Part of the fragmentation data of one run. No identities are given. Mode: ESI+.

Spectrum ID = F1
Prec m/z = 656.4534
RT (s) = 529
mz Intensity
215.883 945
219.175 4245
220.181 1346
291.140 812
297.127 1097
309.131 990
421.250 1837
445.279 1311
447.287 1231
527.305 1847
528.297 1053
537.344 865
583.362 2783
584.369 2702
585.369 839
639.423 9999
640.416 1311
641.427 829
$$$$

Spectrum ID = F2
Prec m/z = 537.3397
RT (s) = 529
mz Intensity
177.165 1400
185.080 1616
195.064 1365
213.075 9945
235.161 2459
236.161 1705
305.170 1903
311.287 1777
314.156 1311
365.190 2101
423.202 1938
477.320 8852
478.319 2243
479.337 1849
534.515 1346
535.317 1742
535.347 1867
537.344 9999
$$$$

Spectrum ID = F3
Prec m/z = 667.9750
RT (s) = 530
mz Intensity
267.089 3832
298.161 4054
304.976 3876
350.174 3965
359.021 3743
389.256 9649
435.244 3699
440.327 3965
445.288 4536
447.292 5463
505.334 9999
506.336 3788
507.353 6477
555.322 4802
563.373 8324
564.388 6605
621.423 6344
665.412 6123
$$$$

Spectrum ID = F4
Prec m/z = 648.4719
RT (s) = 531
mz Intensity
152.063 1138
182.079 1202
198.862 1266
261.146 1153
267.088 1506
301.155 1282
311.299 1218
314.105 1426
350.121 1138
365.250 1266
404.765 1443
473.303 2773
531.341 1138
590.407 2629
619.824 1426
645.440 2995
646.431 9999
648.466 1731
$$$$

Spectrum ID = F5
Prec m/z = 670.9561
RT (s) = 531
mz Intensity
186.122 597
237.219 499
267.124 478
351.296 586
368.671 483
372.255 648
387.231 535
429.282 494
447.297 1060
448.303 884
504.322 473
556.970 550
563.403 576
575.505 1239
632.350 520
667.568 509
668.566 478
670.958 9999
$$$$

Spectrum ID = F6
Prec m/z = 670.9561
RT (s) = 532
mz Intensity
186.124 909
239.143 481
249.102 629
265.144 491
275.085 449
310.130 528
313.199 660
331.209 702
389.244 1172
447.290 2372
448.298 613
501.310 444
505.338 608
506.328 496
563.372 591
667.559 644
669.092 613
670.952 9999
$$$$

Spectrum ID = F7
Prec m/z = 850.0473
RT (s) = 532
mz Intensity
289.151 412
291.190 465
300.263 350
460.691 426
475.253 493
493.315 465
559.479 359
564.941 383
576.499 465
625.264 378
631.531 465
652.413 407
678.359 474
789.465 647
790.537 522
808.000 9999
808.987 1140
847.454 378
$$$$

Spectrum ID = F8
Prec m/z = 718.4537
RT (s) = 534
mz Intensity
195.006 6440
219.208 1256
255.133 1153
288.155 1221
292.154 3549
293.173 6493
309.115 1141
366.206 1621
398.190 1404
482.312 1826
524.476 1484
551.353 1346
575.503 3447
576.515 1781
577.516 1382
593.384 2112
715.381 1256
718.451 9999
$$$$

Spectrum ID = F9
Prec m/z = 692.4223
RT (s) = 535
mz Intensity
205.122 488
233.224 338
279.115 425
335.184 353
338.118 382
390.336 328
405.290 314
446.211 343
447.172 488
447.208 391
452.312 328
523.471 1844
549.482 787
550.487 652
573.395 546
671.533 319
688.655 333
692.418 9999
$$$$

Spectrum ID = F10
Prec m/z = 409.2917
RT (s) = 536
mz Intensity
170.989 769
185.046 432
246.932 906
249.056 706
251.014 558
297.166 9999
297.334 1106
298.173 948
321.151 611
328.804 1496
376.165 885
389.204 527
409.290 3552
$$$$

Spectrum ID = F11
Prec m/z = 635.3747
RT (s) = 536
mz Intensity
191.064 1645
193.087 1677
198.859 1693
209.084 4982
211.093 3881
223.104 1582
251.100 2605
253.106 2317
520.287 2539
521.286 2060
572.388 3481
573.395 1614
575.331 2060
575.366 1756
577.373 4328
632.409 9999
633.412 5302
635.374 3593
$$$$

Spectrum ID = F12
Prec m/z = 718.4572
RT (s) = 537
mz Intensity
235.097 1695
265.074 1551
282.284 2176
313.161 1839
332.159 1952
332.191 2192
362.231 1391
523.470 2512
524.480 1616
570.346 1424
575.515 5903
576.514 4367
577.516 1551
580.363 1648
658.426 2832
660.434 1728
716.420 2719
718.456 9999
$$$$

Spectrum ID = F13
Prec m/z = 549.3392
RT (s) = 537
mz Intensity
183.063 2490
216.108 1374
225.088 1202
234.153 1571
235.163 1214
265.071 3005
290.803 1019
376.185 1853
377.197 2319
378.193 1362
412.936 1031
437.216 9999
438.212 1644
489.326 1374
491.322 1251
535.355 1031
546.454 1043
549.338 7817
$$$$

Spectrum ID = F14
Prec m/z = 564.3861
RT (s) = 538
mz Intensity
205.135 1799
213.129 1346
236.062 1305
236.133 1208
258.138 3667
281.183 1318
314.227 1360
370.255 1867
392.237 4655
452.262 3215
482.383 5742
483.405 1676
496.449 1208
504.366 8378
505.367 2568
516.322 1305
561.388 1415
564.388 9999
$$$$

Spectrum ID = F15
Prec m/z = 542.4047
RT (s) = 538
mz Intensity
183.069 3845
184.067 1067
185.078 2353
197.083 2309
198.076 2164
234.110 1009
240.118 1433
258.130 9999
258.211 1725
259.134 1915
268.199 1009
306.294 1199
346.223 1140
353.245 1111
370.257 8232
371.258 1798
412.278 1009
482.391 5527
$$$$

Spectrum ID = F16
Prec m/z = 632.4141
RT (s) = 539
mz Intensity
192.074 1177
221.117 1044
231.060 928
234.143 857
245.136 771
256.153 889
281.155 889
288.117 834
365.219 756
460.296 1036
518.267 826
520.294 951
523.253 873
570.418 951
572.388 4443
573.404 1146
630.394 779
632.411 9999
$$$$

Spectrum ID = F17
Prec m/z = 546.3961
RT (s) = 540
mz Intensity
185.082 3333
239.127 2656
245.099 2292
258.131 5417
263.127 1980
278.147 3308
325.087 3386
376.136 2266
434.265 4742
436.258 2344
437.219 2371
441.793 2553
490.314 2136
528.491 2422
543.381 2918
543.420 7368
543.575 2605
544.434 9999
$$$$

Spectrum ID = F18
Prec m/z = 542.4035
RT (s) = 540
mz Intensity
190.128 4814
197.080 2364
198.093 2221
218.117 2763
240.198 3332
246.120 4443
252.203 2878
258.135 8886
264.128 9999
265.127 8031
370.261 5698
371.261 5527
376.137 2165
432.224 2536
434.247 2364
438.989 2108
482.377 4387
540.577 4587
$$$$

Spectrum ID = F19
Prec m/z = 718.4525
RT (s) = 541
mz Intensity
195.005 1678
237.109 1755
256.264 1193
267.081 1037
268.117 1659
297.130 1096
334.167 1794
523.483 1706
524.472 1106
575.507 3608
576.510 2453
577.511 1581
593.382 1271
655.461 1620
658.425 3181
659.450 1794
716.430 2512
718.451 9999
$$$$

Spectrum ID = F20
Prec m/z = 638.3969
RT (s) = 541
mz Intensity
193.092 1122
194.091 701
211.096 9999
212.102 2793
253.102 659
271.115 1293
271.137 750
321.209 597
465.241 1140
525.269 726
526.273 713
575.361 659
576.408 585
577.369 957
578.366 597
602.483 573
636.428 994
638.401 1311
$$$$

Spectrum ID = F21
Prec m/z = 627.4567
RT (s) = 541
mz Intensity
177.049 1704
208.024 1628
224.094 1628
238.914 1761
242.100 2442
244.135 2008
257.038 1932
260.133 1950
262.142 5078
263.139 2121
266.138 7577
272.126 2595
290.143 4641
306.139 2783
308.148 9999
518.274 1686
570.383 2046
603.907 1817
$$$$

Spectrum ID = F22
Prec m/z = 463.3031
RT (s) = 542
mz Intensity
179.073 1467
239.056 1409
241.064 1274
242.073 1756
249.863 1177
331.264 1332
337.228 1158
351.175 4594
352.180 1235
353.195 4555
357.209 1235
359.983 1409
403.276 1332
408.250 1564
411.001 1621
447.831 810
461.018 1448
463.302 9999
$$$$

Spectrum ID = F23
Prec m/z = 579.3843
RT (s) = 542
mz Intensity
195.062 624
206.012 791
249.166 616
282.202 674
286.200 641
353.119 658
354.008 791
355.133 899
385.268 624
445.408 624
449.251 649
465.246 1649
466.243 1257
467.262 2107
523.330 699
576.295 691
577.370 5810
579.385 9999
$$$$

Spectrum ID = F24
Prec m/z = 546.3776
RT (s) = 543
mz Intensity
167.085 294
183.066 1300
264.160 294
265.146 369
305.179 369
325.085 558
363.349 307
377.197 474
432.233 650
434.253 2312
435.264 607
437.217 493
438.217 379
488.297 353
490.311 392
490.325 434
544.357 1669
546.376 9999
$$$$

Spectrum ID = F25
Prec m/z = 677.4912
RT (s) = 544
mz Intensity
268.257 1013
295.156 2038
330.206 1362
380.185 1175
406.182 1059
420.287 1036
425.310 1036
432.868 1153
466.242 1117
503.274 1199
537.482 2677
548.340 1036
548.396 4611
549.417 1083
615.392 1513
617.400 1549
674.458 9999
675.458 7171
$$$$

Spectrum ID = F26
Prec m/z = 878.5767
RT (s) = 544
mz Intensity
415.172 7206
416.181 1429
471.238 7123
472.240 2788
527.302 9999
528.302 3615
563.227 1522
564.232 1400
575.499 1745
576.506 1244
581.239 3471
582.242 1456
583.365 1876
601.517 1256
619.284 1965
637.298 1548
675.350 1553
731.415 2218
$$$$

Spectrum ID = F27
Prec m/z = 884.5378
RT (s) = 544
mz Intensity
248.243 284
333.172 336
335.149 275
415.247 305
471.312 273
503.348 299
528.315 322
529.296 328
533.319 273
546.375 270
584.358 354
623.544 307
624.504 278
880.750 1250
881.515 275
881.749 725
882.750 957
884.540 9999
$$$$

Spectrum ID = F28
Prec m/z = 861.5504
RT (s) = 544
mz Intensity
415.174 9999
416.180 1897
471.239 6611
472.246 1556
473.237 754
527.301 7031
528.300 2068
529.302 576
563.227 2171
576.503 877
581.242 921
583.367 587
619.287 1556
620.291 536
675.355 869
676.352 1076
731.412 1509
859.564 579
$$$$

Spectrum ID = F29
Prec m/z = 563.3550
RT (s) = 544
mz Intensity
177.084 508
197.080 1202
197.157 538
233.085 669
279.089 814
302.949 502
305.176 610
309.327 562
311.234 610
349.196 556
391.208 3618
393.213 855
409.214 814
451.228 604
503.338 2722
504.339 975
505.349 574
563.362 9999
$$$$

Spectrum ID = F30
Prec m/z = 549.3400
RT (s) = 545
mz Intensity
204.036 1305
248.128 2298
280.137 1319
316.164 1522
317.172 7065
319.178 1319
376.182 6645
377.191 4953
378.193 1460
435.258 2190
437.220 4052
438.218 3974
489.328 6943
490.315 4006
545.960 1708
546.370 4487
547.387 1894
549.346 9999
$$$$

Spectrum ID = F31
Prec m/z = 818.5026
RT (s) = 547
mz Intensity
332.183 1216
338.342 449
370.162 404
392.200 936
393.215 429
433.185 433
466.379 396
534.291 457
557.278 466
575.494 379
584.354 478
706.382 392
757.490 804
758.480 1946
759.505 552
760.496 775
774.469 445
818.501 9999
$$$$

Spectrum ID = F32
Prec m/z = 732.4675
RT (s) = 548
mz Intensity
244.170 382
260.170 622
267.124 508
304.147 516
306.171 1312
307.167 485
324.180 433
384.208 425
503.276 496
547.380 406
560.323 524
561.330 421
612.427 493
620.343 552
671.452 520
672.443 1926
673.448 674
732.465 9999
$$$$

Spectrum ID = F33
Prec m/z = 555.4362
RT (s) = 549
mz Intensity
181.124 1811
208.132 2810
209.139 856
225.075 436
226.136 519
234.113 1330
236.128 9999
237.133 972
248.173 541
252.128 1822
254.140 1237
267.082 480
299.166 596
327.953 530
446.257 1033
491.327 508
553.395 629
553.862 486
$$$$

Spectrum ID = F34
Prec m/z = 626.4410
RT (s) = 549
mz Intensity
177.144 1526
207.139 2311
215.150 2612
216.138 2099
219.101 1827
234.146 5029
235.149 2854
262.144 3322
263.140 1706
267.002 1601
275.168 3293
280.154 9999
326.039 1767
331.232 1526
355.075 1843
356.063 2568
463.306 6103
477.328 1526
$$$$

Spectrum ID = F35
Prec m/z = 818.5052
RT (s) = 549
mz Intensity
216.146 792
218.165 736
332.187 1371
335.145 981
350.201 773
421.241 641
452.190 641
507.368 604
563.553 648
566.520 610
648.430 610
661.481 604
757.508 698
758.485 1265
759.485 836
772.336 610
816.485 673
818.504 9999
$$$$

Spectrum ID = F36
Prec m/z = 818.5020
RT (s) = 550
mz Intensity
184.088 1860
192.127 1699
211.085 1456
217.118 1618
275.142 1521
312.210 1844
332.185 4465
403.177 2217
425.206 2152
454.268 1521
504.304 1521
513.280 1634
560.400 1974
705.389 1813
757.487 2556
758.487 3398
759.486 3139
818.501 9999
$$$$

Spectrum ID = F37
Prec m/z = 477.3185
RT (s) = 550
mz Intensity
181.121 809
189.166 867
205.187 742
221.138 703
225.189 597
234.227 578
243.185 799
253.068 723
275.182 761
315.086 578
342.091 568
359.814 713
365.193 4826
421.259 838
429.283 828
445.380 886
475.283 809
477.320 9999
$$$$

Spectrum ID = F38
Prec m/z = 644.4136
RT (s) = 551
mz Intensity
234.148 4172
262.138 1875
280.154 6313
281.141 6401
282.143 1450
299.163 1477
472.267 1698
474.285 1777
475.275 1494
477.318 6869
478.323 1998
526.396 1857
532.286 2263
534.316 1927
584.419 2361
586.410 9442
587.405 2096
644.416 9999
$$$$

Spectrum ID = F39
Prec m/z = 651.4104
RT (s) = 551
mz Intensity
205.086 1075
223.095 1682
280.153 1181
284.154 1936
324.184 1329
396.277 1025
397.265 1025
426.222 1305
531.373 1157
568.428 1665
569.425 1567
587.407 1214
590.397 5463
591.403 2544
592.411 1149
648.424 3191
649.419 1616
651.407 9999
$$$$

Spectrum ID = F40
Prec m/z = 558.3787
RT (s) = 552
mz Intensity
197.083 3728
208.137 1243
218.120 1345
234.112 1006
236.127 4255
254.138 2734
272.132 1214
274.105 1192
334.125 3672
388.245 3745
446.251 9315
447.253 1582
448.267 3388
449.270 1299
498.355 983
500.371 4887
501.379 2717
558.375 9999
$$$$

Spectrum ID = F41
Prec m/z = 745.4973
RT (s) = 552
mz Intensity
241.072 1261
281.169 871
379.221 1658
491.345 4240
551.366 1712
552.368 903
560.393 996
603.529 1315
604.547 918
633.376 856
663.489 5356
664.501 3073
685.476 9999
686.483 2888
741.486 1775
742.503 2856
743.505 1105
745.492 8036
$$$$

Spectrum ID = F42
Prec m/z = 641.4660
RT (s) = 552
mz Intensity
190.160 1832
207.136 2358
216.137 1820
234.148 4179
235.136 1794
244.136 2942
253.141 1243
256.074 850
260.129 1141
262.142 4509
278.144 1883
280.156 9999
281.151 2612
298.162 4724
299.172 1554
477.318 6884
478.321 1979
586.402 1116
$$$$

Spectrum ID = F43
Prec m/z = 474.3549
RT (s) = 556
mz Intensity
207.105 171
250.106 731
251.104 213
269.142 240
301.140 264
362.229 4650
363.230 739
474.353 9999
$$$$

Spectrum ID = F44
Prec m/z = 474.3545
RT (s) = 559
mz Intensity
223.003 348
248.094 1021
249.075 443
250.103 476
285.354 377
305.134 1772
307.115 348
323.222 336
360.215 1604
361.190 1927
362.230 3506
363.230 763
405.185 341
412.361 341
413.272 369
417.262 341
472.337 997
474.354 9999
$$$$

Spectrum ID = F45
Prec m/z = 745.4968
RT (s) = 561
mz Intensity
334.163 1199
339.216 1296
379.221 1767
413.256 1415
530.371 1169
551.370 2907
604.470 1218
663.496 4626
664.493 1767
685.382 1385
685.480 8583
686.475 6757
687.483 1974
688.471 1178
741.495 1640
742.499 2790
743.518 1631
745.493 9999
$$$$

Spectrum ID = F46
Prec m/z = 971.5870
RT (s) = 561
mz Intensity
259.170 4397
260.175 2206
261.169 2206
419.212 2325
563.499 3174
733.428 2668
734.423 1669
785.509 1892
857.412 1728
859.471 2325
898.522 4455
899.498 1788
938.574 9999
939.598 6391
940.602 3518
968.612 1997
969.620 2890
971.590 7929
$$$$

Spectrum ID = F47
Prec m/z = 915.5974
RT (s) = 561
mz Intensity
203.107 950
259.127 470
259.169 9999
259.258 485
260.172 1769
261.183 561
302.845 505
339.139 455
398.189 429
413.264 1051
451.194 495
497.414 505
521.376 596
552.928 460
600.778 515
639.437 768
748.574 854
857.554 455
$$$$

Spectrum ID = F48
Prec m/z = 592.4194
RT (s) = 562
mz Intensity
190.123 2035
216.175 1306
226.123 1671
230.150 1200
245.115 1329
251.158 1164
263.171 1070
286.011 1047
286.142 9999
287.149 1177
295.188 1047
304.160 1012
332.220 1023
378.227 4599
379.233 1576
379.255 1388
434.287 2118
435.292 1365
$$$$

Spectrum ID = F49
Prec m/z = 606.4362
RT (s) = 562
mz Intensity
189.129 1225
190.124 2196
217.122 2251
258.145 4184
259.155 1878
276.156 9999
277.164 1665
322.167 3942
336.181 5566
337.178 1941
364.176 4362
434.289 5463
435.293 1252
448.307 1280
494.310 2024
495.313 1473
604.419 1321
606.435 4699
$$$$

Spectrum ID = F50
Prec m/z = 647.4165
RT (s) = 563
mz Intensity
177.094 1052
183.101 767
186.088 775
223.106 997
235.138 1970
263.124 2223
265.131 831
269.103 823
281.138 2033
303.207 941
361.208 1068
538.334 1598
539.348 989
587.395 1645
589.404 831
590.400 878
645.448 3615
647.412 9999
$$$$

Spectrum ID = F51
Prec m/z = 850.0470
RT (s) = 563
mz Intensity
247.089 386
248.071 455
248.127 518
293.169 445
296.905 411
298.079 484
309.138 572
355.067 670
393.122 396
575.499 513
576.294 548
675.975 714
719.520 450
780.334 460
807.998 9999
808.997 1618
846.536 748
847.538 489
$$$$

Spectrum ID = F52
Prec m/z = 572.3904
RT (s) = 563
mz Intensity
177.092 2820
191.129 1478
193.093 1538
193.116 1493
211.062 1870
230.122 1720
239.053 2881
247.106 1991
248.144 2639
266.135 1599
309.200 1568
377.243 1960
457.300 1554
460.266 7724
461.290 4736
462.307 1749
512.366 4675
572.389 9999
$$$$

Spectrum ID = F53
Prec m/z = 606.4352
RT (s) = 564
mz Intensity
189.127 1245
217.122 2024
235.132 4804
258.149 6298
259.152 2007
276.159 9999
277.164 2773
295.202 1482
322.165 8554
336.179 5878
337.185 1760
364.176 3103
382.186 1388
434.291 5722
435.289 1711
448.307 1023
494.309 1733
606.436 3918
$$$$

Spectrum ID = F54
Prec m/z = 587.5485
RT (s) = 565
mz Intensity
193.118 1838
195.100 645
219.169 674
240.113 914
263.122 654
275.146 549
281.163 731
281.178 818
299.261 587
304.928 558
333.221 568
338.234 558
445.719 981
475.293 664
504.335 491
584.530 702
585.532 616
587.552 9999
$$$$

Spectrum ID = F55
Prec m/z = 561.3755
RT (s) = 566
mz Intensity
191.109 577
220.106 547
234.046 583
237.110 1731
255.130 577
281.292 859
282.276 2163
310.310 3029
394.306 547
396.023 583
449.246 1803
450.257 944
498.347 607
557.431 571
558.428 1148
559.375 541
559.502 649
561.376 9999
$$$$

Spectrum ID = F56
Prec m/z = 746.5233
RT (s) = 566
mz Intensity
195.004 3988
197.119 2968
233.176 3517
283.134 3140
322.165 2569
331.207 2817
389.244 2668
393.164 3913
447.287 3839
448.028 2843
505.291 2991
505.330 2718
561.365 2393
579.382 3913
604.439 2518
604.537 3043
685.471 2593
744.460 9999
$$$$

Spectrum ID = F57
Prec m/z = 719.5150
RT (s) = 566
mz Intensity
195.002 4170
315.201 2239
327.074 5229
453.239 1709
454.215 2392
467.226 3247
499.406 2221
551.316 1846
573.445 2341
575.518 1760
576.512 2307
577.369 1692
577.522 3469
579.366 2802
587.541 1948
593.370 8461
717.463 2239
719.516 9999
$$$$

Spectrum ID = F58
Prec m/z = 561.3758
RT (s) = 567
mz Intensity
199.079 398
202.141 486
209.112 673
237.112 4336
238.113 1493
282.278 3769
283.291 474
309.323 918
310.308 3845
320.115 414
327.343 745
449.252 3435
450.254 601
558.442 2263
559.383 461
559.445 762
559.534 406
561.374 9999
$$$$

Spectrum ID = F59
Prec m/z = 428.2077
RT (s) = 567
mz Intensity
175.114 765
191.143 5219
192.148 2167
198.860 1142
217.195 789
220.989 1284
245.182 801
260.019 4345
316.080 7304
317.083 1249
318.083 1025
319.083 1437
321.106 848
358.056 848
372.149 9999
373.145 2627
411.362 1131
428.209 8505
$$$$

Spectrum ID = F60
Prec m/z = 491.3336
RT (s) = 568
mz Intensity
184.890 303
209.115 501
241.194 437
249.242 494
265.103 472
305.170 409
318.792 557
347.174 374
377.190 783
379.213 5019
380.208 2644
421.331 613
488.362 479
491.333 9999
$$$$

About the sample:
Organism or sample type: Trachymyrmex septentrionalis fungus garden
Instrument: maXis
Study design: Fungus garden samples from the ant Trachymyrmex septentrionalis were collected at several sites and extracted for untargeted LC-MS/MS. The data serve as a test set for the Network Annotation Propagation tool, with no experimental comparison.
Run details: method: C18 reversed phase, ESI, maXis Q-TOF; extract: dichloromethane/methanol; material: fungus garden
Dataset: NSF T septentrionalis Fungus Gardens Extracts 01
